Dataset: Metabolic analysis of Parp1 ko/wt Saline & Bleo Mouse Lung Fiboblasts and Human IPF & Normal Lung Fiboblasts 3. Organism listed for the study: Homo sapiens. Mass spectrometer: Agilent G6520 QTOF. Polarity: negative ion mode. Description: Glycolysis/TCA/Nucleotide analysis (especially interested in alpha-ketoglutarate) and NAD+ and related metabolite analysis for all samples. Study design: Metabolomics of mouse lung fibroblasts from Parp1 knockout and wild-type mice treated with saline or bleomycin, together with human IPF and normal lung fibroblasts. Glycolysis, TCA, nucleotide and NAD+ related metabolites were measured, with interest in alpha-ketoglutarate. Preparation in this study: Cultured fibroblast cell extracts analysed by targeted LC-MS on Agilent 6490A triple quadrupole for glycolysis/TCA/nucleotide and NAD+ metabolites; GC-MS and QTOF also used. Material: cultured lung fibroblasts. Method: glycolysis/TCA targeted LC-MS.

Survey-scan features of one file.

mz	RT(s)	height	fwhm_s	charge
186.972	1406	6.2e2	20	-
195.905	1406	5.1e2	45	-
241.216	1407	6.9e2	18	-
1008.004	1407	5.7e2	14	-
241.219	1408	7.0e2	10	-
314.909	1408	6.1e2	11	-
939.995	1408	5.5e2	9	-
257.820	1410	7.7e2	17	-
121.031	1411	6.3e2	26	-
212.928	1412	5.7e2	36	-
214.912	1412	5.1e2	11	-
115.076	1413	6.8e2	4	-
221.841	1413	6.0e2	22	-
364.892	1413	5.6e2	8	-
396.865	1414	7.0e2	9	-
272.884	1415	7.8e2	11	-
311.907	1415	6.3e2	21	-
693.964	1415	5.3e2	31	-
284.267	1417	6.3e2	8	-
709.944	1417	6.2e2	19	-
196.902	1417	5.7e2	13	-
1010.019	1418	6.0e2	24	-
223.020	1418	5.8e2	11	-
305.020	1419	8.1e2	11	-
177.036	1419	5.5e2	8	-
470.257	1420	5.6e2	18	-
274.877	1420	4.9e2	10	-
259.920	1421	6.7e2	26	-
306.077	1421	5.5e2	43	-
982.406	1423	5.3e2	9	-
112.983	1423	5.1e2	22	-
248.041	1424	8.3e2	13	-
257.924	1424	7.3e2	33	-
325.015	1424	7.1e2	16	-
274.050	1426	5.4e2	40	-
372.971	1426	5.3e2	15	-
196.905	1426	4.9e2	7	-
115.078	1427	6.1e2	10	-
135.894	1427	5.1e2	28	-
171.104	1428	5.2e2	9	-
